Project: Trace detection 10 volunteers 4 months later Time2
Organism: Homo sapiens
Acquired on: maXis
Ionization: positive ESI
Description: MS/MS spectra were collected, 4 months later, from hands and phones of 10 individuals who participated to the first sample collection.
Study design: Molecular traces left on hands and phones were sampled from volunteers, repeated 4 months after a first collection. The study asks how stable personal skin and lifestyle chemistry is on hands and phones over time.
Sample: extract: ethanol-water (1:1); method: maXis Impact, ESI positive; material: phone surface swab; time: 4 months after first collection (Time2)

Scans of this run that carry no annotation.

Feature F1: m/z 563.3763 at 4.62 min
220.1430, 3
249.8089, 3
275.1942, 3
329.1581, 3
505.2735, 3
511.3475, 4
560.8196, 3
561.2416, 4
561.3459, 6
563.3772, 100

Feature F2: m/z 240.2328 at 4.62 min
95.0855, 5
109.0765, 4
134.1188, 4
135.1140, 5
147.0901, 5
166.1628, 5
183.1743, 6
191.1171, 5
200.1269, 5
240.2317, 100

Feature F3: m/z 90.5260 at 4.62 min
78.8255, 24
79.0206, 39
81.5198, 40
88.0233, 100
88.5258, 35
90.5247, 66

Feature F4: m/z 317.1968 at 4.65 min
101.0599, 80
111.0444, 52
129.0559, 71
130.0580, 36
135.1140, 67
153.1264, 79
171.1387, 36
281.1752, 51
299.1903, 100
315.6580, 32

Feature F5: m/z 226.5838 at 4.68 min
133.0514, 2
167.0028, 5
173.0796, 4
185.0138, 5
188.0552, 3
193.0851, 3
206.0702, 5
215.0755, 100
216.0765, 5
217.0698, 3

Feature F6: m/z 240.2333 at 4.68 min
109.1013, 14
113.0551, 16
113.1312, 12
122.1043, 13
163.0730, 13
172.1077, 14
183.1729, 19
209.0822, 20
229.0454, 14
240.2310, 100

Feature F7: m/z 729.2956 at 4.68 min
135.0793, 17
144.0860, 18
173.0777, 21
341.1333, 31
367.1335, 23
387.6951, 20
404.2001, 17
411.1599, 20
727.3705, 23
729.2947, 100

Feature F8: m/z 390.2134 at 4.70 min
155.0687, 28
173.0803, 66
174.0838, 9
215.0727, 16
227.1283, 11
245.1400, 13
275.0793, 10
373.1875, 100
374.1895, 23
375.1952, 11

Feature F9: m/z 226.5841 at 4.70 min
111.0432, 4
166.9988, 6
168.0089, 3
185.0122, 9
193.0588, 3
203.0231, 3
206.0703, 8
207.1408, 5
215.0762, 100
224.0758, 3

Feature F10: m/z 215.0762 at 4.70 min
85.0706, 9
100.9926, 9
123.0098, 8
146.9646, 12
166.9998, 16
191.0620, 11
191.0894, 13
194.0972, 13
206.0715, 22
215.0736, 100

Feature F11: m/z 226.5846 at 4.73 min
119.0991, 9
167.0028, 11
168.0087, 9
185.0145, 15
188.0534, 8
203.0241, 12
206.0686, 17
214.8831, 9
215.0751, 100
224.0788, 8

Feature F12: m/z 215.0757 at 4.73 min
109.1055, 18
148.0402, 29
179.1389, 21
184.0683, 20
185.0153, 19
203.0145, 17
206.0715, 22
208.0647, 24
209.1484, 30
215.0768, 100

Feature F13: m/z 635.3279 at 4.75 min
155.0680, 50
173.0804, 100
227.1308, 63
347.1957, 49
373.1830, 50
501.2153, 47
545.2591, 99
617.3132, 64
618.3257, 49
633.3714, 79

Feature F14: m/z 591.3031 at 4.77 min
111.0441, 19
129.0542, 38
173.0818, 77
174.0844, 17
201.1118, 58
255.1609, 13
329.1599, 15
373.1847, 43
573.2911, 100
574.2917, 24

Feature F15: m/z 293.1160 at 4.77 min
162.0630, 25
202.0649, 36
203.0217, 26
207.0869, 26
229.0901, 82
257.0725, 31
275.0809, 25
276.1688, 21
282.1374, 21
293.1136, 100

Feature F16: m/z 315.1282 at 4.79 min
125.1023, 24
171.0964, 20
185.0139, 21
193.1389, 15
201.0750, 15
215.0759, 31
251.1028, 35
257.0668, 19
275.0776, 15
315.1256, 100

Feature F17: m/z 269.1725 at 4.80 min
135.0838, 37
188.0970, 34
211.0985, 34
223.1327, 100
224.1383, 41
225.1115, 36
235.0602, 35
238.9020, 35
241.0787, 35
269.1744, 84

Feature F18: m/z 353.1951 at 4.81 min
158.9642, 21
247.1703, 17
259.0813, 19
268.0861, 19
275.1180, 18
320.2570, 21
343.2022, 19
345.2220, 17
346.7657, 21
353.1918, 100

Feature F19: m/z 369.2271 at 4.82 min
121.0684, 38
177.1266, 100
207.1016, 87
263.1684, 62
309.0593, 41
313.1577, 38
325.1837, 44
348.1271, 38
367.1357, 49
369.2300, 62

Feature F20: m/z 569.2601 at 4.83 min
205.1526, 7
216.1453, 8
220.0780, 7
223.1235, 8
395.2041, 10
423.1937, 8
566.3453, 9
567.3166, 12
567.3314, 14
569.2592, 100

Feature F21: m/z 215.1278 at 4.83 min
104.0492, 72
105.0575, 100
123.0650, 69
127.0801, 71
165.1586, 62
166.0730, 66
182.0729, 65
204.1049, 59
208.1107, 69
215.1283, 59

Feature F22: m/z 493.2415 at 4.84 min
119.0839, 9
291.1268, 9
391.1592, 9
395.6751, 9
447.2331, 9
473.2839, 8
491.2415, 11
491.2575, 9
491.3028, 14
493.2391, 100

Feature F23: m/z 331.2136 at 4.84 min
121.0247, 51
125.0601, 57
125.0988, 65
127.1160, 49
171.1040, 100
185.1147, 45
189.1094, 98
237.1397, 47
312.2409, 47
321.1446, 49

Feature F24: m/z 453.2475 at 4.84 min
131.0959, 21
166.1089, 27
191.1060, 25
299.1546, 30
385.1814, 22
450.7543, 32
451.2291, 28
451.2599, 29
451.2974, 27
453.2449, 100

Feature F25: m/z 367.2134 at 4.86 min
154.0890, 14
155.1110, 10
161.0599, 45
186.0862, 29
217.1223, 100
218.1266, 35
252.1290, 10
365.1985, 18
365.2339, 17
367.2125, 15

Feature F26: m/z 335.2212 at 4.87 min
111.0788, 16
135.1162, 19
145.1006, 16
147.1117, 16
219.0928, 16
266.1149, 16
308.1257, 17
319.1288, 16
325.1225, 16
335.2213, 100

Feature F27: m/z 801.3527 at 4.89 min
133.0927, 9
264.1349, 8
288.2963, 15
288.3555, 10
413.1782, 15
539.2540, 9
583.2415, 10
798.5353, 9
799.8085, 9
801.3508, 100

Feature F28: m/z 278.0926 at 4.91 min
154.0941, 11
155.0677, 33
173.0809, 26
177.1493, 11
185.0064, 18
201.0627, 13
228.1007, 12
229.0410, 12
247.0478, 23
278.0924, 100

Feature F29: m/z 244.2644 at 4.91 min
99.0837, 11
133.0629, 14
150.9823, 13
193.1003, 15
201.0711, 12
203.9770, 12
219.9983, 12
226.1781, 13
226.2469, 15
244.2620, 100

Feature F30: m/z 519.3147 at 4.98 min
117.0125, 9
155.0729, 9
173.0814, 25
217.1091, 12
507.4920, 10
517.2375, 12
517.2534, 9
517.2885, 9
517.3219, 13
519.3143, 100

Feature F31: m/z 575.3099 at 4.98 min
227.1277, 100
369.1866, 48
388.2009, 55
389.2722, 40
415.2361, 68
539.2932, 55
557.3026, 98
561.2608, 40
573.2610, 46
573.3446, 42

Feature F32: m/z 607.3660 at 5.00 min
137.0571, 8
155.1036, 14
163.0730, 9
353.2852, 9
421.1757, 11
587.3343, 9
605.3276, 13
605.3726, 14
605.3804, 28
607.3690, 100

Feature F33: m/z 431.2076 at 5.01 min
133.0650, 100
133.0846, 54
152.0822, 38
259.1261, 32
297.1328, 81
319.2214, 32
392.2343, 31
411.1921, 36
429.2647, 63
431.2124, 32

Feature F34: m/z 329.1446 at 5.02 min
98.9840, 31
166.9975, 16
185.0119, 18
229.0878, 27
252.9990, 16
257.0713, 30
265.1121, 15
293.1178, 39
327.1570, 16
329.1437, 100

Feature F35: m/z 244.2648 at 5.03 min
99.0837, 11
109.1003, 12
124.9866, 11
139.9145, 11
151.1070, 12
160.9957, 12
188.1270, 13
198.1552, 12
217.0445, 12
244.2634, 100

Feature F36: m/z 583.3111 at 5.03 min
146.0925, 10
189.1165, 14
221.7492, 10
395.2057, 28
423.2035, 11
424.1940, 11
445.2318, 10
543.3198, 14
581.3361, 25
583.3060, 100

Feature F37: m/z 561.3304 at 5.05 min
136.0316, 36
213.1096, 99
227.1271, 61
355.2120, 83
373.2231, 39
387.2449, 40
525.3021, 58
526.2892, 44
543.3256, 52
559.3174, 100

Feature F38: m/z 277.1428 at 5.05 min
93.0682, 21
173.0829, 20
212.0944, 28
235.1273, 21
237.1059, 21
254.0224, 20
256.0916, 30
263.1430, 20
275.2864, 30
277.1411, 100

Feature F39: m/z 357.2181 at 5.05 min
101.0586, 31
159.1206, 28
219.1747, 100
220.1762, 52
247.0545, 33
248.1255, 38
253.1319, 31
287.0930, 32
293.2188, 30
357.2137, 33

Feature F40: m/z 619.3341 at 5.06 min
101.0605, 28
111.0435, 23
129.0547, 100
201.1112, 80
401.2150, 26
419.2260, 25
529.2606, 21
530.2629, 22
601.3228, 58
619.3400, 20

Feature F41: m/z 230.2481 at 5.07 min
105.0669, 7
114.0900, 9
141.8253, 7
149.1268, 7
152.9521, 9
156.0567, 11
176.1492, 7
211.9783, 7
213.2406, 9
230.2489, 100

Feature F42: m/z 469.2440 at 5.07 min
145.0491, 65
176.9902, 38
177.1250, 93
207.1016, 100
208.1075, 60
219.1301, 47
263.1658, 81
370.1425, 40
467.2057, 41
467.2534, 60

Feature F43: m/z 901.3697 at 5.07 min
173.0838, 13
385.1436, 17
411.1656, 13
513.1996, 13
640.4216, 13
685.2678, 13
704.0213, 18
717.9405, 14
899.5770, 19
901.3623, 100

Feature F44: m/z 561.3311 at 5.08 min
227.1266, 48
274.1910, 35
292.1699, 29
401.2237, 33
507.4911, 56
525.3026, 29
558.3085, 45
558.3809, 32
559.3223, 85
561.3304, 100

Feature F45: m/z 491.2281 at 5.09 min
125.1312, 13
141.0915, 12
201.1110, 18
237.0904, 12
270.9382, 13
292.1427, 13
423.1973, 61
424.2103, 12
489.2798, 29
491.2229, 100

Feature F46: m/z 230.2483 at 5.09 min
94.0306, 18
95.0873, 13
99.0776, 19
131.1117, 17
136.1058, 16
184.0627, 14
202.0683, 19
207.9440, 15
213.0983, 14
230.2462, 100

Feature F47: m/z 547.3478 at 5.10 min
125.0962, 13
143.1033, 15
193.1184, 15
210.1135, 17
227.1297, 23
359.2466, 18
387.2440, 17
529.3215, 28
545.3472, 18
547.3456, 100

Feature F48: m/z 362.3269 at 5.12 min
95.0873, 12
120.1005, 10
121.1056, 9
133.0926, 14
153.1417, 9
220.0836, 9
229.0927, 16
257.0732, 12
355.1878, 12
362.3261, 100

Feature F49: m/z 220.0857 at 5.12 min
153.0629, 85
169.0405, 100
177.1120, 74
186.0689, 82
194.1025, 82
195.0936, 92
206.0741, 87
208.1161, 73
209.1309, 72
217.1410, 97

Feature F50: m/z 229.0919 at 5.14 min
127.1046, 20
138.9789, 19
158.9942, 21
167.0038, 26
182.1317, 21
183.0838, 23
187.0066, 20
203.0270, 20
220.0823, 49
229.0927, 100

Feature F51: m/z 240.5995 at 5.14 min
97.1026, 3
161.0611, 3
180.0668, 3
185.0090, 8
208.1247, 4
220.0852, 13
221.0364, 5
229.0902, 100
230.0957, 7
239.0543, 3

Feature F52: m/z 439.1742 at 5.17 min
113.1291, 18
133.0861, 16
195.1374, 12
215.1018, 12
290.1324, 10
320.1393, 12
337.1949, 10
408.1788, 11
430.1636, 11
439.1715, 100

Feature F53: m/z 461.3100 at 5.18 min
155.0391, 3
201.1180, 5
216.9886, 3
316.2237, 3
351.1524, 3
389.3582, 3
415.2416, 4
459.2674, 7
459.3238, 4
461.3089, 100

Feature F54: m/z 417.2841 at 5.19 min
95.0815, 4
129.0552, 6
183.1001, 8
201.1091, 12
228.1366, 4
380.2309, 6
383.1198, 5
401.2133, 21
415.1710, 7
417.2821, 100

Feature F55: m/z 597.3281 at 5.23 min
310.2365, 23
311.2421, 7
409.2144, 17
410.2201, 8
423.1631, 8
594.2906, 9
594.3673, 12
594.8656, 10
595.3432, 15
597.3252, 100

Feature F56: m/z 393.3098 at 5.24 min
149.0205, 61
155.0682, 52
173.0822, 73
179.0163, 52
183.1082, 53
290.2377, 67
298.1448, 67
321.1623, 100
384.6875, 56
391.2290, 65

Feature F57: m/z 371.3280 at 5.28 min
137.1026, 2
211.2019, 3
229.0995, 2
268.0110, 2
268.2640, 100
269.2654, 33
270.2654, 4
371.3250, 27

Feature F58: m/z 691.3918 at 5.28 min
129.0538, 46
183.1034, 42
201.1119, 100
255.1614, 39
273.1704, 44
529.2621, 96
547.2740, 30
601.3235, 50
689.4282, 29
689.4456, 62

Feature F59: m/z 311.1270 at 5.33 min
137.0922, 8
141.0633, 7
142.9381, 23
147.1190, 8
195.1328, 7
219.0988, 10
268.2662, 22
290.2480, 7
309.1539, 7
311.1263, 100

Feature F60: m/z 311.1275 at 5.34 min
142.9368, 31
144.9363, 7
173.1329, 7
189.1249, 9
237.1216, 8
246.1891, 10
268.2634, 44
293.2090, 7
295.2251, 9
311.1282, 100

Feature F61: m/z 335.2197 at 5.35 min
137.0643, 16
159.1150, 15
179.1151, 15
209.1083, 15
275.1613, 12
301.0684, 16
301.6799, 16
325.6867, 18
333.6726, 15
335.2181, 100

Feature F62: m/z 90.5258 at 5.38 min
79.0023, 13
79.0170, 38
88.0227, 100

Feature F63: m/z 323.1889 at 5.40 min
83.0846, 15
95.0853, 61
109.1014, 28
183.1733, 100
183.2047, 24
184.1766, 36
241.0725, 15
277.1407, 17
321.1100, 21
321.2056, 19

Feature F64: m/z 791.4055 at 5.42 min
173.0830, 100
183.1009, 33
201.1138, 30
245.1322, 36
367.1502, 35
373.1831, 76
401.2197, 50
573.2853, 30
773.4065, 63
774.4045, 30

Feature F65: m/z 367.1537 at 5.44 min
97.1047, 4
107.0901, 3
166.9756, 14
199.1145, 3
245.1429, 5
253.1605, 4
289.1809, 4
309.1504, 4
365.1361, 6
367.1525, 100

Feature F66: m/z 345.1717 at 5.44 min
109.0993, 8
163.0054, 100
164.0055, 12
164.9955, 8
177.1308, 8
181.0164, 15
219.2078, 15
262.1851, 9
343.2887, 9
345.1708, 42

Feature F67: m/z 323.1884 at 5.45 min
95.0874, 20
97.1019, 11
99.0837, 11
100.1225, 12
109.1024, 22
123.1145, 11
133.0698, 14
183.1749, 100
215.1195, 11
321.2542, 11

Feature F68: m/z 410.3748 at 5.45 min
338.3427, 25
339.3458, 11
348.3303, 16
350.3392, 9
367.1518, 25
368.1544, 20
368.3758, 13
376.3202, 36
377.3214, 18
410.3720, 100

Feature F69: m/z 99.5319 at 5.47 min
79.0146, 42
88.0012, 45
88.0218, 100
96.0114, 40
97.0075, 44
97.0262, 37
98.0128, 40

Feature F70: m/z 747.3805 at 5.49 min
111.0475, 45
129.0546, 96
201.1118, 100
291.1745, 44
401.2210, 88
437.2224, 39
529.2750, 40
744.3698, 42
745.3728, 38
745.4553, 38

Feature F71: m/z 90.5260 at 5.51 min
79.0179, 81
87.8781, 56
88.0227, 100
88.1077, 24

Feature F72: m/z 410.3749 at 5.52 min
95.0899, 23
123.1114, 32
169.1364, 25
321.3181, 33
333.3154, 23
367.1539, 35
369.1420, 38
376.3251, 54
405.1371, 25
410.3732, 100

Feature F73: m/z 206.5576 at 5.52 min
105.0337, 100
150.9896, 29
160.9907, 58
179.0019, 37
180.9864, 20
186.0474, 23
195.0471, 71
196.0458, 19
197.0135, 79
204.0538, 22

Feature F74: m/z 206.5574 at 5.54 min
105.0334, 100
160.9958, 73
178.9995, 63
186.0445, 57
187.0312, 36
189.1219, 30
195.0455, 93
196.0502, 60
197.0090, 40
204.0529, 58

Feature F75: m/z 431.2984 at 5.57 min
89.0593, 6
128.0219, 6
162.0758, 5
169.1313, 5
239.1329, 5
249.0450, 5
349.2570, 5
384.3052, 6
385.3320, 6
431.2975, 100

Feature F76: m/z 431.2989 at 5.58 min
133.1044, 6
165.1459, 8
201.1080, 7
214.1189, 16
221.1364, 9
253.1195, 7
326.3038, 7
342.8598, 8
373.2320, 7
431.2979, 100

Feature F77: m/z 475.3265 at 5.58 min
153.1273, 9
161.1398, 10
187.0941, 9
196.0877, 9
207.0986, 9
257.1541, 11
439.7647, 11
454.9984, 9
473.2453, 10
475.3227, 100

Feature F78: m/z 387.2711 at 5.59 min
125.0970, 14
143.0845, 15
143.1178, 12
151.1096, 14
170.0644, 15
227.1288, 18
293.1613, 12
333.2728, 12
359.1981, 13
387.2737, 100

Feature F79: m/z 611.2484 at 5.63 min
199.1727, 21
306.1283, 11
421.2091, 6
524.2621, 7
558.2996, 6
608.3156, 9
608.4066, 6
609.3281, 8
609.3906, 12
611.2444, 100

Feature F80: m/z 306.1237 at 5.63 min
94.0714, 6
155.0727, 6
173.0859, 7
185.0089, 6
206.1832, 6
215.0723, 13
220.0840, 9
257.0721, 20
275.0814, 13
306.1226, 100

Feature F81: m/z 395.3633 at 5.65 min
121.0992, 2
197.2008, 20
198.1975, 4
199.1711, 3
355.2147, 2
367.1589, 2
377.3526, 14
378.3595, 5
379.3519, 4
395.3642, 100

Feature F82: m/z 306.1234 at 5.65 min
147.0322, 6
167.0033, 6
185.0077, 8
186.0257, 7
193.0285, 5
215.0798, 5
239.0607, 8
242.1016, 6
257.0628, 9
306.1237, 100

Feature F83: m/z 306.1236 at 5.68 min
83.0525, 18
97.1007, 16
151.1118, 18
199.1706, 15
249.1449, 15
252.1639, 18
257.0713, 16
286.1564, 20
287.1268, 16
306.1208, 100

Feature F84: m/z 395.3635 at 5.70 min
125.0891, 12
133.1066, 14
135.1094, 11
197.2021, 71
198.1952, 11
249.1016, 11
255.0737, 14
377.3466, 24
393.2233, 11
395.3625, 100

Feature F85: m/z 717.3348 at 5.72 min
129.0498, 14
155.0704, 42
173.0804, 78
174.0859, 15
217.1071, 16
227.1265, 21
345.1541, 37
346.1565, 19
373.1842, 42
717.3329, 100

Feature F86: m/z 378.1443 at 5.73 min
183.1732, 19
190.0924, 18
247.0518, 19
254.2260, 19
275.0767, 32
317.1240, 25
335.1660, 21
336.1733, 19
357.7176, 21
378.1462, 100

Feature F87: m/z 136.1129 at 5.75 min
117.9639, 13
121.0884, 11
136.1120, 100

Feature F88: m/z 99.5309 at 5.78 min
88.0219, 70
97.0087, 62
97.0281, 100

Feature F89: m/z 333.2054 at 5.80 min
173.1379, 31
228.1848, 27
233.0901, 31
237.0906, 32
253.2079, 52
288.1529, 27
290.1582, 40
291.1573, 27
315.1892, 33
333.2027, 100

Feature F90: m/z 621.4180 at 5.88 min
177.1183, 2
293.2076, 2
333.1201, 2
354.1690, 2
495.3528, 2
592.8786, 2
619.3433, 2
619.3626, 2
619.6920, 2
621.4194, 100

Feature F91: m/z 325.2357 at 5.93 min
98.9867, 14
152.0589, 26
153.0700, 22
157.0057, 13
168.0564, 14
215.0266, 16
229.1027, 17
233.0313, 13
251.0480, 17
325.2355, 100

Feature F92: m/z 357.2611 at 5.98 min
171.1092, 10
193.1086, 11
223.1235, 14
269.2474, 10
270.1233, 11
304.2152, 11
321.1587, 11
321.3050, 12
348.6992, 11
357.2630, 100

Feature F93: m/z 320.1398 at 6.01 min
89.0596, 15
151.0980, 18
169.1933, 11
185.0145, 16
198.0952, 12
203.0230, 11
220.0809, 11
308.0386, 12
311.1130, 12
320.1377, 100

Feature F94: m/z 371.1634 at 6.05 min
200.1014, 19
256.8151, 18
306.7195, 16
315.1912, 19
316.1672, 16
347.1929, 23
353.2759, 36
356.0851, 16
369.1872, 27
371.1628, 100

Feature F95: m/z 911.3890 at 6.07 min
402.3569, 4
461.2384, 3
531.2561, 4
539.2147, 4
568.2480, 5
593.2614, 4
713.2953, 6
765.3015, 4
906.5624, 3
911.3864, 100

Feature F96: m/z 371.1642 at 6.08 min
109.0993, 15
163.1340, 15
172.9442, 15
300.6710, 16
341.2620, 15
352.1192, 17
353.1843, 16
353.2692, 19
369.1694, 15
371.1639, 100

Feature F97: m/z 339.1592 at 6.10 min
95.0777, 11
142.9394, 34
150.0569, 12
152.0479, 12
179.1016, 12
185.1283, 12
229.1932, 12
296.2462, 11
337.1026, 23
339.1592, 100

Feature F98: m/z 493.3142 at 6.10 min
89.0612, 6
227.1989, 18
228.2015, 6
254.1444, 6
265.1884, 7
276.1623, 9
461.2895, 6
491.2878, 8
491.3507, 6
493.3126, 100

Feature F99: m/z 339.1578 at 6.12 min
140.1124, 9
142.9377, 38
161.1372, 9
177.1653, 11
223.1415, 11
228.1279, 11
282.1610, 12
325.1265, 9
337.0995, 18
339.1602, 100

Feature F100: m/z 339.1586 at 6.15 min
80.0531, 12
95.0855, 11
107.0841, 13
161.1348, 16
196.0543, 12
215.1518, 14
228.1370, 12
306.1869, 13
337.1083, 13
339.1577, 100

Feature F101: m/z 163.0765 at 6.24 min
91.0518, 5
105.0338, 67
105.1078, 2
106.0348, 10
122.9944, 6
144.9952, 5
145.0791, 4
163.0763, 100

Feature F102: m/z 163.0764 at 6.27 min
105.0338, 55
105.9727, 5
106.0323, 5
113.9074, 6
116.0671, 5
163.0764, 100

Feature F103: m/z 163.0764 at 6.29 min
91.0519, 15
105.0348, 100
122.0186, 15
144.0001, 28
155.0592, 19
159.9747, 13
163.0761, 83

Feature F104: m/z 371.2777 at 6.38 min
81.0713, 4
93.0684, 5
97.1029, 4
109.1057, 4
129.0578, 4
173.0781, 4
335.2852, 5
340.1972, 4
355.2892, 5
371.2769, 100

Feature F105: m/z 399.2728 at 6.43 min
111.0455, 6
145.1009, 6
271.0569, 6
271.1532, 10
309.2798, 10
339.2215, 6
379.2196, 5
397.2347, 15
397.7353, 11
399.2703, 100

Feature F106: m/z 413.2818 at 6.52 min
89.0597, 77
133.0870, 59
166.0897, 56
177.1138, 59
188.1068, 98
210.1156, 68
329.1805, 100
380.2531, 89
380.7484, 62
388.2364, 66

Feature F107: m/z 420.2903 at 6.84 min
89.0607, 71
133.0875, 100
166.0918, 73
188.1042, 93
210.1194, 60
232.1262, 76
239.1483, 43
318.1945, 44
329.1832, 73
329.6864, 48

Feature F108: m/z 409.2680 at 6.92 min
133.0874, 7
143.1036, 5
175.1526, 5
178.1177, 5
367.1863, 10
368.1933, 11
400.4205, 5
407.2635, 5
407.3157, 6
409.2689, 100

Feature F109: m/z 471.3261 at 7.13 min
89.0596, 33
155.1895, 9
166.0895, 14
210.1154, 13
232.1248, 10
254.1456, 12
333.1900, 9
427.2990, 10
469.3152, 29
471.3310, 100

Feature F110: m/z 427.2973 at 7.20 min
89.0604, 81
133.0877, 66
188.1023, 63
210.1143, 54
232.1324, 57
254.1435, 56
329.1877, 82
393.2057, 52
394.7657, 56
427.2949, 100

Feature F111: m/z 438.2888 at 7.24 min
99.1195, 3
133.0815, 3
137.0854, 3
329.7038, 3
361.3250, 3
362.8247, 3
416.2488, 3
416.7037, 3
435.7966, 2
438.2869, 100

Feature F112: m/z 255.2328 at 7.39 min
81.0730, 24
97.1001, 37
115.0787, 28
124.1227, 21
135.1199, 33
149.1344, 38
153.1280, 35
196.2215, 27
219.2085, 34
237.2195, 100

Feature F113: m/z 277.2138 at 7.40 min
94.0655, 42
107.0882, 95
167.0894, 49
211.0033, 87
231.0651, 62
236.1602, 100

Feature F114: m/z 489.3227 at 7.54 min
133.0826, 4
137.1154, 4
216.9184, 4
226.9899, 5
277.1818, 5
279.1634, 4
283.1613, 4
420.7675, 4
487.3207, 22
489.3207, 100

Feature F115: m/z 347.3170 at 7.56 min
89.0632, 59
97.1027, 23
99.1174, 37
133.0845, 42
137.1295, 20
151.0976, 100
152.0964, 22
307.2639, 25
327.2797, 21
347.3217, 58

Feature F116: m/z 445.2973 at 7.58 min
97.1028, 3
123.1203, 3
149.1368, 2
166.0910, 2
183.1165, 2
327.2024, 2
329.8626, 2
334.1926, 3
443.3380, 5
445.2967, 100

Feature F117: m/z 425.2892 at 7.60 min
115.1128, 1
367.2654, 1
384.1920, 2
384.2310, 1
392.3448, 1
400.0656, 1
423.2833, 25
423.4171, 1
423.7857, 16
425.2889, 100

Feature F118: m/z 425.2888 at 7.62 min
115.0871, 2
133.0863, 3
195.2134, 3
377.7785, 3
401.2606, 3
405.7180, 3
423.2824, 26
423.4415, 3
423.7827, 26
425.2873, 100
